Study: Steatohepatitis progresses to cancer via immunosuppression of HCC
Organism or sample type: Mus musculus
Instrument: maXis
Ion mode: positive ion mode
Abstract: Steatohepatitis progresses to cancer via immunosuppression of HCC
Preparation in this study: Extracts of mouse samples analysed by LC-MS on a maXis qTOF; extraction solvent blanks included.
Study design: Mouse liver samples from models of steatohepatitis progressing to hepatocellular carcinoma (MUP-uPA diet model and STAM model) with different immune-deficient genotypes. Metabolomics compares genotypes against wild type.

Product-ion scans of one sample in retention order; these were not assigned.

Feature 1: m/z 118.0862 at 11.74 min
76.9318 | 24 / 118.0858 | 1000

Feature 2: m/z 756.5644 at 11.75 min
104.1079 | 19 / 124.9982 | 18 / 139.1110 | 13 / 184.0716 | 270 / 185.0750 | 18
203.1169 | 14 / 211.1750 | 14 / 235.1588 | 13 / 337.2638 | 18 / 480.2769 | 14
481.2717 | 20 / 498.2918 | 15 / 559.4534 | 13 / 576.4906 | 24 / 623.4707 | 13
661.3986 | 15 / 679.4673 | 16 / 693.4586 | 14 / 753.5104 | 17 / 754.4644 | 24
755.0405 | 20 / 756.5586 | 1000

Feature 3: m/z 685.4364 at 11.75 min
137.1066 | 31 / 171.1344 | 39 / 175.1313 | 54 / 184.0730 | 58 / 203.0201 | 28
261.1488 | 34 / 262.1964 | 31 / 305.8362 | 29 / 314.2779 | 32 / 419.3439 | 39
443.3409 | 29 / 483.7260 | 29 / 542.3823 | 32 / 564.6553 | 33 / 623.4780 | 28
647.4589 | 32 / 679.4512 | 28 / 682.5012 | 78 / 682.5468 | 48 / 683.4696 | 79
683.5222 | 158 / 685.4340 | 1000

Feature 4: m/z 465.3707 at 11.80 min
85.1013 | 116 / 127.0751 | 75 / 139.0769 | 191 / 140.0733 | 49 / 151.0751 | 58
167.0711 | 99 / 177.0870 | 51 / 191.1058 | 44 / 399.3224 | 45 / 445.3698 | 100
446.3590 | 42 / 447.3839 | 45 / 463.3761 | 1000 / 465.3656 | 448

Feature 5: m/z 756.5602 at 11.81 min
115.0782 | 44 / 184.0728 | 953 / 185.0777 | 116 / 753.5381 | 66 / 755.0379 | 59
756.5569 | 1000

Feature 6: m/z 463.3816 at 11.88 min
124.0913 | 117 / 125.0606 | 167 / 125.0796 | 69 / 127.0744 | 131 / 137.0555 | 78
139.0758 | 158 / 143.0669 | 67 / 146.0456 | 69 / 182.0514 | 97 / 197.0544 | 69
220.1405 | 89 / 229.0640 | 86 / 237.1014 | 81 / 253.0661 | 69 / 339.2837 | 67
373.3110 | 117 / 381.3608 | 72 / 445.3659 | 328 / 455.3032 | 94 / 459.8892 | 72
461.3925 | 67 / 463.3785 | 1000

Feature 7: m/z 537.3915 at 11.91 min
133.1061 | 46 / 173.0938 | 263 / 174.0982 | 67 / 187.1139 | 46 / 191.1032 | 80
234.2351 | 38 / 243.1379 | 42 / 253.2172 | 38 / 256.1144 | 46 / 258.1568 | 331
265.2534 | 71 / 300.2893 | 92 / 302.2224 | 145 / 303.2285 | 53 / 353.8018 | 38
453.7941 | 48 / 481.3255 | 38 / 516.4833 | 38 / 534.3877 | 48 / 535.3781 | 72
535.4461 | 49 / 537.3921 | 1000

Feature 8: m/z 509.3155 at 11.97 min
109.1031 | 38 / 121.0999 | 67 / 131.0721 | 38 / 133.1054 | 39 / 135.1051 | 41
135.1237 | 52 / 138.0353 | 49 / 140.0755 | 72 / 142.9370 | 235 / 144.9293 | 44
180.1451 | 39 / 274.1459 | 38 / 275.1939 | 52 / 301.9030 | 54 / 308.1992 | 47
320.1859 | 51 / 341.3141 | 46 / 394.3357 | 39 / 463.3710 | 47 / 489.4790 | 42
507.4002 | 131 / 509.3129 | 1000

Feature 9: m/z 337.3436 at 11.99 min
109.0992 | 136 / 149.1031 | 197 / 158.0780 | 163 / 181.0439 | 218 / 184.9809 | 163
189.0406 | 95 / 211.0538 | 184 / 273.0785 | 150 / 280.1471 | 82 / 295.1648 | 122
297.9895 | 204 / 308.0724 | 88 / 317.3007 | 170 / 318.2983 | 136 / 318.8792 | 184
319.3435 | 143 / 335.3108 | 245 / 335.7010 | 218 / 337.3449 | 1000

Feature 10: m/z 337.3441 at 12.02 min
88.0762 | 133 / 95.0845 | 138 / 121.1067 | 101 / 124.1222 | 133 / 151.0765 | 156
151.1459 | 87 / 192.1561 | 106 / 211.0546 | 73 / 214.1013 | 128 / 240.0925 | 115
267.0760 | 87 / 267.2563 | 115 / 279.1542 | 87 / 289.0820 | 96 / 317.2991 | 60
335.1810 | 92 / 335.2131 | 78 / 335.2747 | 252 / 335.3070 | 96 / 335.3471 | 64
337.3426 | 1000

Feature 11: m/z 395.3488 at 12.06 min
104.0639 | 48 / 123.1201 | 64 / 135.0402 | 50 / 159.1106 | 48 / 166.1082 | 44
214.9998 | 50 / 263.0006 | 39 / 268.9362 | 79 / 270.3094 | 56 / 271.0647 | 33
379.3185 | 39 / 393.2208 | 120 / 393.2637 | 35 / 395.3463 | 1000

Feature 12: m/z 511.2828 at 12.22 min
83.0891 | 71 / 102.1283 | 94 / 142.9374 | 1000 / 153.0912 | 76 / 214.0949 | 91
215.0161 | 76 / 234.1178 | 71 / 235.2026 | 94 / 252.2283 | 76 / 263.1947 | 74
270.1815 | 94 / 271.0763 | 74 / 319.2265 | 85 / 319.2650 | 121 / 335.2266 | 85
349.2995 | 71 / 350.3427 | 79 / 426.8081 | 85 / 459.3414 | 191 / 508.5425 | 94
509.3792 | 182 / 511.2865 | 285

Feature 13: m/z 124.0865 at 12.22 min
83.0587 | 19 / 124.0863 | 1000

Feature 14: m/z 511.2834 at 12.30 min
142.9368 | 1000 / 144.9330 | 148 / 177.1075 | 71 / 201.0237 | 68 / 211.2058 | 80
249.1797 | 62 / 256.2581 | 80 / 274.2747 | 71 / 319.2633 | 406 / 320.2741 | 74
347.1714 | 62 / 361.1411 | 85 / 377.3012 | 71 / 446.3345 | 62 / 450.9569 | 62
459.3450 | 139 / 468.2940 | 68 / 474.4331 | 88 / 508.5302 | 94 / 509.2596 | 145
509.5941 | 91 / 511.2862 | 406

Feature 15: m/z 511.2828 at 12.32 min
99.0802 | 66 / 142.9386 | 1000 / 160.9472 | 90 / 165.0515 | 60 / 178.0786 | 64
256.2682 | 141 / 279.2317 | 163 / 301.2729 | 58 / 304.8217 | 64 / 319.2602 | 139
325.8354 | 66 / 326.2614 | 69 / 352.3828 | 64 / 451.3641 | 58 / 459.3494 | 71
508.3743 | 75 / 508.4334 | 75 / 508.5505 | 143 / 509.3413 | 58 / 509.5568 | 173
509.5912 | 96 / 511.2779 | 255

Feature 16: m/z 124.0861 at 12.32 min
122.9455 | 10 / 123.0739 | 22 / 123.0916 | 56 / 123.9341 | 7 / 123.9614 | 18
124.0383 | 169 / 124.0865 | 1000 / 124.1234 | 8

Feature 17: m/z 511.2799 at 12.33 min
123.1180 | 60 / 142.9380 | 1000 / 149.0575 | 67 / 190.1742 | 95 / 202.8669 | 67
228.1782 | 69 / 242.1980 | 64 / 266.2122 | 69 / 273.1809 | 60 / 302.0965 | 55
305.2457 | 64 / 319.2597 | 81 / 347.1583 | 64 / 392.0572 | 67 / 429.2559 | 57
473.4276 | 131 / 508.5468 | 131 / 508.5887 | 74 / 509.3252 | 74 / 509.3713 | 64
509.5883 | 57 / 511.2798 | 224

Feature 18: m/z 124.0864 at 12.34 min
82.9365 | 7 / 124.0864 | 1000

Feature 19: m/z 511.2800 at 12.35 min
89.0607 | 48 / 133.0975 | 56 / 135.1174 | 82 / 137.1335 | 74 / 142.9364 | 1000
156.0982 | 70 / 160.9483 | 136 / 209.1851 | 46 / 236.2335 | 88 / 250.2563 | 82
262.2455 | 50 / 273.2376 | 52 / 301.2567 | 78 / 319.2610 | 118 / 320.2608 | 44
328.3451 | 58 / 347.1714 | 110 / 490.4650 | 116 / 508.3779 | 52 / 508.5702 | 98
509.5815 | 44 / 511.2798 | 298

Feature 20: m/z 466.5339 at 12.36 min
121.1007 | 21 / 126.9572 | 18 / 172.1227 | 14 / 179.0353 | 20 / 179.0712 | 17
182.1157 | 19 / 205.1890 | 12 / 217.1346 | 20 / 232.8598 | 16 / 269.1610 | 12
352.7656 | 16 / 391.3827 | 16 / 418.3467 | 13 / 425.3502 | 13 / 446.3621 | 19
448.2981 | 20 / 460.1536 | 13 / 461.7375 | 21 / 462.8949 | 17 / 463.7405 | 17
464.3047 | 40 / 466.5325 | 1000

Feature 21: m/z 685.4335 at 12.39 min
115.0839 | 65 / 169.1043 | 38 / 175.1258 | 43 / 184.0718 | 60 / 233.1574 | 46
258.1214 | 41 / 263.2319 | 38 / 357.2186 | 49 / 358.2421 | 38 / 395.3462 | 43
541.3176 | 53 / 630.5186 | 38 / 636.7212 | 43 / 650.4773 | 41 / 653.4020 | 55
665.4772 | 40 / 681.5497 | 58 / 682.4758 | 103 / 682.6081 | 47 / 683.4637 | 87
683.5342 | 52 / 685.4312 | 1000

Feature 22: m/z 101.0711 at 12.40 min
98.0121 | 88 / 101.0711 | 1000

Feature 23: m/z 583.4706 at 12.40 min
235.1302 | 89 / 248.2412 | 70 / 251.2100 | 50 / 254.2825 | 53 / 264.2690 | 296
265.2642 | 53 / 283.2710 | 56 / 309.0899 | 50 / 328.2404 | 53 / 333.2943 | 53
483.3796 | 64 / 484.3973 | 50 / 491.3001 | 50 / 497.2831 | 76 / 516.5355 | 62
545.4896 | 55 / 564.5239 | 313 / 580.4376 | 61 / 580.5071 | 64 / 581.3666 | 51
581.4461 | 394 / 583.4692 | 1000

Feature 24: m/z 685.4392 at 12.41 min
83.0882 | 49 / 99.0843 | 42 / 108.0854 | 45 / 117.0966 | 96 / 133.0886 | 42
184.0720 | 120 / 185.0731 | 39 / 204.1543 | 39 / 213.1288 | 39 / 217.1848 | 46
222.0741 | 49 / 227.0124 | 47 / 305.1977 | 40 / 316.2362 | 43 / 401.2533 | 40
424.1924 | 45 / 591.3065 | 53 / 623.4233 | 43 / 682.5290 | 54 / 683.4726 | 70
683.5276 | 122 / 685.4355 | 1000

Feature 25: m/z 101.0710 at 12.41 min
99.0075 | 55 / 101.0702 | 1000

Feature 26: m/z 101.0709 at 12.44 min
100.0748 | 412 / 100.1118 | 95 / 101.0156 | 52 / 101.0708 | 1000

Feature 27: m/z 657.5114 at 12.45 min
109.1034 | 47 / 203.0178 | 59 / 215.1390 | 50 / 223.1363 | 45 / 231.0445 | 50
235.1289 | 71 / 244.8292 | 50 / 250.1686 | 45 / 336.2309 | 43 / 352.3034 | 53
363.3207 | 48 / 366.2644 | 63 / 447.3034 | 45 / 517.3891 | 55 / 545.4983 | 47
556.8286 | 66 / 614.6725 | 53 / 625.4267 | 85 / 640.3934 | 51 / 655.4421 | 114
655.4910 | 289 / 657.5120 | 1000

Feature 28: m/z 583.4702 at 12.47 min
215.1759 | 24 / 218.0943 | 27 / 229.1356 | 22 / 235.1331 | 38 / 258.0919 | 23
264.2700 | 64 / 295.2267 | 26 / 297.2624 | 23 / 313.2709 | 33 / 314.2796 | 23
370.3092 | 22 / 442.3536 | 25 / 455.3463 | 22 / 483.3753 | 62 / 539.3300 | 25
545.4734 | 37 / 562.5133 | 34 / 564.5354 | 92 / 565.5382 | 25 / 569.4928 | 24
581.4244 | 127 / 583.4700 | 1000

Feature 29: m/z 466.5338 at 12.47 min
107.0854 | 29 / 177.1601 | 38 / 206.1908 | 37 / 221.1795 | 30 / 245.2250 | 30
266.2188 | 39 / 270.9460 | 30 / 383.3047 | 39 / 391.3976 | 18 / 401.3145 | 38
407.3738 | 29 / 447.3427 | 24 / 460.7609 | 18 / 464.2509 | 26 / 464.3172 | 26
464.4300 | 24 / 466.5360 | 1000

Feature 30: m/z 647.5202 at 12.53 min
195.9169 | 56 / 199.9165 | 58 / 233.9399 | 59 / 236.9431 | 75 / 237.0728 | 58
254.9593 | 103 / 256.9529 | 87 / 276.1731 | 58 / 280.2434 | 70 / 287.2000 | 51
355.2658 | 69 / 365.3029 | 55 / 423.2644 | 56 / 423.3587 | 55 / 564.2598 | 56
604.4785 | 62 / 605.4436 | 53 / 631.6254 | 59 / 644.4310 | 55 / 644.4971 | 282
645.5000 | 649 / 647.5239 | 1000

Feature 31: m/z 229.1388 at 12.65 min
137.9832 | 53 / 145.9562 | 60 / 148.0850 | 28 / 171.0896 | 60 / 202.1314 | 37
208.9074 | 37 / 229.1374 | 1000

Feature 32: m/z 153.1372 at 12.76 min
135.0663 | 51 / 153.1386 | 1000

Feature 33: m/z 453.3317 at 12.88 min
118.9680 | 31 / 122.1052 | 32 / 127.0190 | 37 / 187.0353 | 654 / 188.0413 | 101
205.0439 | 27 / 370.2364 | 40 / 406.3931 | 33 / 451.3084 | 54 / 451.3686 | 27
451.4617 | 29 / 453.3296 | 1000

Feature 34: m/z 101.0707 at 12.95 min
98.0063 | 29 / 101.0713 | 1000

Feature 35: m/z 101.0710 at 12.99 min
98.0084 | 60 / 101.0710 | 1000

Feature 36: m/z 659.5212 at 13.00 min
128.0295 | 41 / 135.1201 | 44 / 145.0251 | 60 / 166.1329 | 56 / 171.1411 | 48
185.0072 | 38 / 223.2056 | 42 / 266.9570 | 48 / 279.2359 | 52 / 303.2244 | 62
305.2580 | 51 / 349.1636 | 64 / 366.3275 | 41 / 385.3834 | 40 / 549.4789 | 48
622.4479 | 40 / 642.5294 | 47 / 656.4282 | 57 / 656.5145 | 203 / 656.5646 | 42
657.5229 | 360 / 659.5254 | 1000

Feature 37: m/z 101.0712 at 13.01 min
98.0070 | 43 / 101.0706 | 1000

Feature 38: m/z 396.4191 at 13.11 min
80.9476 | 42 / 99.1177 | 59 / 106.0480 | 54 / 155.1784 | 42 / 191.0677 | 36
202.0343 | 42 / 209.0098 | 43 / 211.1446 | 62 / 222.1276 | 61 / 235.1086 | 38
261.0129 | 36 / 299.3554 | 35 / 327.0798 | 57 / 329.0627 | 49 / 337.0904 | 54
342.0855 | 64 / 365.2282 | 45 / 366.2252 | 52 / 366.7259 | 47 / 379.3200 | 61
392.2563 | 64 / 396.4180 | 1000

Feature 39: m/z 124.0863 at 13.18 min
107.0571 | 36 / 124.0863 | 1000

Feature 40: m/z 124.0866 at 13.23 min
115.9583 | 58 / 124.0855 | 1000

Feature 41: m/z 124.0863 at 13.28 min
83.0609 | 31 / 124.0862 | 1000

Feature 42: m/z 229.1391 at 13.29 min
83.0888 | 136 / 145.9530 | 55 / 148.0859 | 92 / 149.0702 | 148 / 155.0702 | 70
157.0770 | 89 / 163.9635 | 184 / 181.9759 | 66 / 182.8916 | 70 / 184.0856 | 85
186.9840 | 70 / 229.1388 | 1000

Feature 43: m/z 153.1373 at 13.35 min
111.0777 | 79 / 135.0543 | 73 / 153.1361 | 1000

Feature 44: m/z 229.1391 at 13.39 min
120.9737 | 86 / 147.0909 | 125 / 186.9820 | 137 / 229.1407 | 1000

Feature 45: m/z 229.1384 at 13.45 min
144.9924 | 66 / 145.9517 | 123 / 149.0721 | 66 / 163.9631 | 57 / 164.1947 | 75
187.1055 | 81 / 229.1405 | 1000

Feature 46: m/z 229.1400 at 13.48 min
117.9779 | 46 / 145.9582 | 52 / 146.9551 | 43 / 161.0206 | 39 / 163.9638 | 110
167.9592 | 50 / 181.9771 | 36 / 188.0650 | 48 / 208.9066 | 57 / 218.8594 | 66
229.1407 | 1000

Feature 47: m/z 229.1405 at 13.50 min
90.9710 | 64 / 119.9782 | 229 / 145.9524 | 60 / 162.0488 | 86 / 163.9700 | 68
172.0807 | 90 / 184.8899 | 71 / 186.9747 | 79 / 189.1159 | 71 / 214.1053 | 86
229.1372 | 1000

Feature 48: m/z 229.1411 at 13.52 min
123.0931 | 80 / 136.1050 | 161 / 141.9887 | 112 / 146.9498 | 77 / 149.0738 | 56
163.9588 | 56 / 181.9752 | 140 / 184.8943 | 129 / 188.0644 | 77 / 189.1161 | 192
229.1389 | 1000

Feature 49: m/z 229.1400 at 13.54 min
119.9726 | 63 / 121.9809 | 79 / 145.9583 | 100 / 148.0576 | 76 / 148.0874 | 54
161.0231 | 85 / 163.9533 | 51 / 172.0633 | 66 / 173.0830 | 100 / 175.1230 | 54
180.9151 | 69 / 189.1145 | 63 / 190.1263 | 106 / 229.1405 | 1000

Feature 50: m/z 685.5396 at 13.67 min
100.0841 | 29 / 175.1429 | 31 / 226.9544 | 31 / 247.0680 | 41 / 264.1692 | 37
285.2411 | 36 / 362.2639 | 34 / 379.2778 | 29 / 382.3049 | 31 / 389.3261 | 30
563.4128 | 42 / 566.3515 | 36 / 586.4651 | 42 / 622.5446 | 41 / 631.4669 | 58
640.4730 | 35 / 644.5094 | 41 / 682.4743 | 64 / 682.6258 | 37 / 683.1599 | 29
683.5263 | 424 / 685.5397 | 1000

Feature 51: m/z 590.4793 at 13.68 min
245.2271 | 11 / 348.2440 | 22 / 362.3195 | 12 / 523.4553 | 13 / 524.4539 | 13
529.3336 | 11 / 541.4683 | 22 / 569.4866 | 18 / 570.4988 | 12 / 587.5021 | 260
588.4470 | 18 / 588.5080 | 111 / 590.4784 | 1000

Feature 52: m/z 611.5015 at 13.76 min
81.0713 | 45 / 139.1495 | 67 / 226.8720 | 45 / 264.2728 | 76 / 284.3006 | 103
294.2486 | 43 / 330.2488 | 110 / 356.2093 | 47 / 370.2378 | 126 / 472.3776 | 52
492.4807 | 45 / 518.4819 | 47 / 565.5762 | 47 / 589.4368 | 45 / 608.4261 | 175
608.4673 | 162 / 608.5465 | 63 / 608.7750 | 60 / 609.3449 | 108 / 609.4874 | 682
609.9642 | 97 / 611.5064 | 1000

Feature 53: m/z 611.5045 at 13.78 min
178.0952 | 37 / 263.1572 | 45 / 269.1470 | 40 / 276.1519 | 67 / 281.9911 | 61
300.2407 | 53 / 302.2227 | 43 / 310.3171 | 40 / 327.2414 | 53 / 330.2781 | 37
356.2079 | 43 / 370.2459 | 73 / 436.4240 | 43 / 471.3852 | 59 / 608.1627 | 77
608.4244 | 190 / 608.4725 | 152 / 609.3353 | 67 / 609.4221 | 50 / 609.4889 | 463
609.5687 | 50 / 611.5035 | 1000

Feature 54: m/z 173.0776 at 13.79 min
130.0635 | 76 / 173.0773 | 1000

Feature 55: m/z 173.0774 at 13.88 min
130.0633 | 48 / 173.0771 | 1000

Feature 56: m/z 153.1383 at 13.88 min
111.0535 | 77 / 111.0698 | 45 / 153.1398 | 1000

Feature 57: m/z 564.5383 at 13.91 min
81.0725 | 52 / 154.1362 | 60 / 173.0896 | 52 / 191.1095 | 69 / 252.2681 | 79
264.2688 | 1000 / 265.2675 | 122 / 282.2791 | 182 / 528.5135 | 78 / 529.5087 | 44
546.5230 | 587 / 547.5269 | 240 / 561.3629 | 99 / 561.4037 | 90 / 561.4976 | 291
562.3885 | 52 / 562.5098 | 79

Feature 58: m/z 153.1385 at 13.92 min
135.9639 | 51 / 153.1371 | 1000

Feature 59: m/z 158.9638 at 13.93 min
90.9770 | 1000

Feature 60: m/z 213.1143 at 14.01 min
130.0918 | 52 / 170.1936 | 71 / 213.1115 | 1000

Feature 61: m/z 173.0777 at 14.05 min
80.0976 | 118 / 131.0670 | 73 / 145.0782 | 56 / 173.0788 | 1000

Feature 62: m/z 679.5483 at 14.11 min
90.9775 | 46 / 227.9622 | 32 / 264.8430 | 31 / 322.9697 | 40 / 328.3370 | 30
339.2584 | 70 / 358.9057 | 30 / 373.2641 | 31 / 376.2470 | 30 / 380.2484 | 55
424.8597 | 32 / 494.8986 | 34 / 541.4449 | 29 / 587.5123 | 44 / 611.4927 | 29
612.5007 | 29 / 621.4109 | 45 / 635.4318 | 40 / 676.4688 | 59 / 676.5557 | 46
677.4450 | 79 / 679.5500 | 1000

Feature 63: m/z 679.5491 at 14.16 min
87.0460 | 67 / 101.0762 | 28 / 118.0857 | 33 / 133.1058 | 29 / 310.8432 | 33
317.2239 | 44 / 319.2625 | 32 / 346.2531 | 31 / 375.1777 | 33 / 379.2105 | 42
439.3051 | 46 / 547.5194 | 31 / 587.4861 | 35 / 602.4133 | 34 / 608.4556 | 36
612.5126 | 31 / 635.4601 | 31 / 636.3695 | 35 / 676.4615 | 120 / 677.4262 | 53
677.4966 | 46 / 679.5499 | 1000
